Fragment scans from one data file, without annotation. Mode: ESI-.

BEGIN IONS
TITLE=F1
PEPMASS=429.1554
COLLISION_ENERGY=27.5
59.014 100
61.988 6
96.960 23
96.969 3
99.926 3
128.057 2
161.025 3
201.019 29
202.023 2
END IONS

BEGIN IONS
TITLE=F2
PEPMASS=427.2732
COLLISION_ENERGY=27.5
59.014 94
61.988 36
71.014 34
168.012 26
221.082 31
252.043 36
267.066 66
279.694 26
311.055 100
420.239 31
427.269 49
END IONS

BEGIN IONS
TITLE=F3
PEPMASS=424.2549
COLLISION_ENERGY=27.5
78.959 13
110.985 9
167.011 9
168.015 2
185.022 3
255.233 29
256.236 100
257.239 6
339.199 3
424.255 16
END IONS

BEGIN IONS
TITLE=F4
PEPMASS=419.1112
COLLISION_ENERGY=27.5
59.014 5
61.988 2
281.046 16
282.050 2
293.047 4
337.108 100
338.112 12
END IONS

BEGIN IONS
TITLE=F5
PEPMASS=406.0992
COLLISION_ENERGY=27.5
59.014 3
61.988 100
END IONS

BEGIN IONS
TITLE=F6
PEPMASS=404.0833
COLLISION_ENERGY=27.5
59.014 4
61.988 100
135.045 4
END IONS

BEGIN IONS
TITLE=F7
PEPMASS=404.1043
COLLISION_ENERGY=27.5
61.988 100
END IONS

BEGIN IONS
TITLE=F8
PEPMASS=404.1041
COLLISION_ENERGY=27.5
61.988 100
69.397 3
END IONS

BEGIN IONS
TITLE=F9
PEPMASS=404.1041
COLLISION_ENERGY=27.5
61.988 100
END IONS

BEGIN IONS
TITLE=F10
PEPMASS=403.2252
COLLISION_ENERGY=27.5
59.014 6
61.988 100
62.032 4
70.005 12
122.033 3
125.066 4
143.048 4
174.907 3
179.223 4
340.085 4
348.256 4
END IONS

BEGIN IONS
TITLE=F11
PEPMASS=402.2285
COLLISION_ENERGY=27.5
61.988 100
71.497 66
102.430 57
165.430 65
390.383 68
END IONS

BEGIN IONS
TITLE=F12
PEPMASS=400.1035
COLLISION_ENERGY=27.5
59.014 12
61.988 32
100.014 8
121.030 100
125.098 8
238.045 8
313.070 33
357.061 8
394.780 8
END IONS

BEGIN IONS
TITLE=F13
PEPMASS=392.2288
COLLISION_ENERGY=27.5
59.014 14
61.988 100
71.014 5
82.040 6
END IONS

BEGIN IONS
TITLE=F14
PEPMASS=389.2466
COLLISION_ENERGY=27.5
50.598 27
52.546 31
55.738 32
59.014 100
59.397 27
63.027 28
75.420 30
98.207 78
131.294 32
190.982 34
240.679 31
END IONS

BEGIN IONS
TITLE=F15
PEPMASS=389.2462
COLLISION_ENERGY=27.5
54.242 48
56.327 52
59.014 100
61.988 95
69.109 49
71.499 92
83.274 48
89.024 56
96.202 49
98.756 50
121.286 51
146.274 52
236.454 52
END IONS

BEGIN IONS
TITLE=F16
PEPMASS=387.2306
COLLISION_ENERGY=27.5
59.014 100
61.988 58
71.014 42
89.025 38
131.850 31
157.192 29
225.146 29
305.832 33
END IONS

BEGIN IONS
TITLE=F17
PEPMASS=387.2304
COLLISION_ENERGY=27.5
59.014 100
61.988 65
71.014 47
83.928 44
167.991 36
370.779 37
END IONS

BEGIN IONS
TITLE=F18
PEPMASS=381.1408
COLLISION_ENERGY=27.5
59.014 2
59.967 2
61.988 6
74.991 27
91.022 46
93.001 11
152.996 2
159.085 100
160.086 6
161.064 9
END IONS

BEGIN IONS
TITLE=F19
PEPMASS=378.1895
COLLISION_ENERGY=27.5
61.988 100
378.189 4
END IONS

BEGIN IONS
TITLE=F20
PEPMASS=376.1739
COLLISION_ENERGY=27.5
61.988 100
376.173 2
END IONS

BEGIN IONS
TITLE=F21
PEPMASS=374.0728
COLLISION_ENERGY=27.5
61.988 100
189.056 6
END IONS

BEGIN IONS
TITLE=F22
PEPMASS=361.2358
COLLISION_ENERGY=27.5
59.014 17
279.233 100
280.236 11
361.235 15
END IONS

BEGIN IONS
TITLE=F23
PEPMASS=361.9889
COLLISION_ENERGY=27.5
59.014 10
61.988 100
204.000 4
217.003 3
218.006 3
219.977 44
220.997 3
319.975 2
361.985 7
END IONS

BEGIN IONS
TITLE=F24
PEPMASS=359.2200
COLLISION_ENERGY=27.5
59.014 25
277.217 100
278.220 11
359.220 18
END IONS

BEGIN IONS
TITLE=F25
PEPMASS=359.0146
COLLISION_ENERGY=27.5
59.014 84
61.988 2
157.036 3
174.992 20
201.025 24
202.027 2
217.003 100
218.006 3
317.008 3
359.016 7
END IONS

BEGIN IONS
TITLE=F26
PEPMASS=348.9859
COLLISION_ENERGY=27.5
61.988 100
206.974 71
207.975 5
END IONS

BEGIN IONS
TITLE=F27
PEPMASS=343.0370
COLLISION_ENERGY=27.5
59.014 86
157.036 7
201.025 100
202.027 9
343.037 2
END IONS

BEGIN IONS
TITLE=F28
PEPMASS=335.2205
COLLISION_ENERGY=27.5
59.014 81
71.051 11
71.924 5
90.876 5
99.006 18
183.030 6
205.159 7
253.217 100
254.221 8
335.220 85
END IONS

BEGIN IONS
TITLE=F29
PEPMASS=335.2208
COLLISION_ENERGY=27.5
59.014 18
253.217 100
254.220 8
335.220 17
END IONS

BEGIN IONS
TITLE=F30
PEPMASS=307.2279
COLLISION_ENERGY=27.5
179.035 1
307.228 100
END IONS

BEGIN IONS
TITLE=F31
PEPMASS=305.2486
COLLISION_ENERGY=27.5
59.014 1
69.128 4
71.014 1
305.248 100
END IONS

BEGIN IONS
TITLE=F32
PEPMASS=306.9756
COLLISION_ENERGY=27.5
61.988 100
164.964 68
165.965 4
206.974 28
306.975 20
END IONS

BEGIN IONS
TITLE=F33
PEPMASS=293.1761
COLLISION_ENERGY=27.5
71.014 8
177.092 6
192.116 7
205.124 8
218.095 2
220.147 48
221.155 100
222.158 6
236.105 72
237.109 5
293.176 7
END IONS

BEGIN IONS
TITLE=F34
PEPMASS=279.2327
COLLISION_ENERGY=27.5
59.014 1
65.900 1
269.715 1
279.233 100
END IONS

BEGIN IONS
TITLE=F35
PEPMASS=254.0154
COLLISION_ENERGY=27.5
59.014 7
61.988 100
71.014 3
161.044 2
225.098 2
END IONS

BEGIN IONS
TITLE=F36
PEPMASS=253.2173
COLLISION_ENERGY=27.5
59.014 36
65.167 19
96.574 16
98.199 39
116.624 17
222.926 17
236.403 16
253.217 100
END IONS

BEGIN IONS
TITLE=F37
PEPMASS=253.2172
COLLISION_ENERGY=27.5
59.014 1
253.217 100
END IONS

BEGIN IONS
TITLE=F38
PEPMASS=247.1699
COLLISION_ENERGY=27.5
231.139 1
247.170 100
END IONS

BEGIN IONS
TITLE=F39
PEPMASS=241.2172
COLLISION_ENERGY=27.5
70.984 1
241.217 100
END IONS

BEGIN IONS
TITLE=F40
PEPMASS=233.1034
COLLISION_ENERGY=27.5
74.991 9
134.994 8
149.010 80
150.010 3
159.084 2
161.064 3
217.072 100
218.073 6
233.104 93
END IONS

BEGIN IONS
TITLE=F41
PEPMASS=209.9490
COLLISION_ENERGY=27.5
61.988 100
209.949 28
END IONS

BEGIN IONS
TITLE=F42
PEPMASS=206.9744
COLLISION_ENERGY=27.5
61.988 100
206.975 7
END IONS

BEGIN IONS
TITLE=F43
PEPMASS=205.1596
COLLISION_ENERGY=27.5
161.061 2
189.128 2
205.160 100
END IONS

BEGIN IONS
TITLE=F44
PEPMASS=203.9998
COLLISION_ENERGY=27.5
59.014 2
61.988 100
END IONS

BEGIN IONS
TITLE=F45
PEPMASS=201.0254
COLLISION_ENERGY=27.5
59.014 100
157.036 6
201.025 11
END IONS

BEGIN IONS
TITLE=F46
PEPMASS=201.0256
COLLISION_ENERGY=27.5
59.014 100
157.036 7
201.026 12
END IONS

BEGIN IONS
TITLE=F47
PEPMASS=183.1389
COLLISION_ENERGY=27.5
183.139 100
END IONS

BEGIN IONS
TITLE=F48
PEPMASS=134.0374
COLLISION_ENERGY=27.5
72.017 8
93.034 10
95.050 4
96.054 6
106.042 12
107.036 6
107.050 12
116.006 10
134.038 100
END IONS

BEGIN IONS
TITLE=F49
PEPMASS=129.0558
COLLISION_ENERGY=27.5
67.019 32
71.257 37
71.261 46
72.375 28
107.333 30
129.055 100
END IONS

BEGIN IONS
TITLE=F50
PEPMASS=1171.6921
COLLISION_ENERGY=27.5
110.985 11
167.012 10
183.139 10
185.022 3
277.217 3
279.233 100
280.236 5
447.252 73
448.255 5
723.432 19
724.436 3
END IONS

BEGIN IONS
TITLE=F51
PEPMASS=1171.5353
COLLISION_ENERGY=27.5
277.217 72
481.111 11
496.139 32
497.145 14
510.154 7
511.162 17
512.172 7
513.178 8
544.160 17
571.184 22
598.209 9
599.215 12
630.197 6
657.221 31
659.236 7
819.272 11
893.310 75
894.311 12
911.323 8
935.445 100
936.447 20
1171.535 67
END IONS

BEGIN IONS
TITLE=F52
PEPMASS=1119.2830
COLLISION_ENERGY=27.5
151.004 8
178.998 4
227.035 2
243.030 6
243.066 4
255.030 18
271.025 38
272.030 2
300.027 67
301.035 25
465.140 4
609.146 100
610.149 9
END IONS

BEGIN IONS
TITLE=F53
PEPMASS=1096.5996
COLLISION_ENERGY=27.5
78.986 3
79.957 7
80.965 33
94.981 8
134.976 3
148.991 3
152.986 3
164.986 7
225.007 14
279.232 2
299.044 2
504.308 2
577.268 100
578.271 8
END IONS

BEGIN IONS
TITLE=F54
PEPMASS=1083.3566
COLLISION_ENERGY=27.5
151.004 6
178.999 3
243.030 4
255.030 16
271.025 32
300.028 64
301.035 24
609.146 100
610.150 8
END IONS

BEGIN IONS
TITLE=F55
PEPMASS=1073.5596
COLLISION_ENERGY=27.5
78.959 14
110.985 8
167.011 8
185.022 3
279.233 100
280.236 5
447.251 68
448.255 4
END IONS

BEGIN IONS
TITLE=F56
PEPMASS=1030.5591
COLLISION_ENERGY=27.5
72.360 38
90.381 40
99.925 41
116.928 100
134.195 39
168.435 35
233.283 39
END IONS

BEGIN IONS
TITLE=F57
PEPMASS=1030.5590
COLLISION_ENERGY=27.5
116.929 100
309.208 21
511.185 17
578.943 18
916.895 21
END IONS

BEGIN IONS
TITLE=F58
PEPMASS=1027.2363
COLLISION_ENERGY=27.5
163.003 2
211.040 5
227.035 20
227.070 6
229.050 8
255.030 44
256.036 4
257.045 4
284.032 69
285.040 75
286.044 4
489.104 100
490.107 7
END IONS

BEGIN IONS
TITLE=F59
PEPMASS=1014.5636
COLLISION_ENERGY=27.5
93.871 71
115.929 76
369.865 84
370.425 77
378.172 87
695.052 83
954.820 100
END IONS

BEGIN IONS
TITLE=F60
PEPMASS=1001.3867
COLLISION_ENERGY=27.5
122.037 6
150.032 92
151.035 2
165.056 100
166.059 3
END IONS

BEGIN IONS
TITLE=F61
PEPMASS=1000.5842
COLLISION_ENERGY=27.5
212.181 100
279.234 87
311.729 94
END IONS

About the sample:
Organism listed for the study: Ficus carica
Mass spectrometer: Q Exactive
Title: Reference metabolome of Ficus carica, several tissues, redundant spectra removed
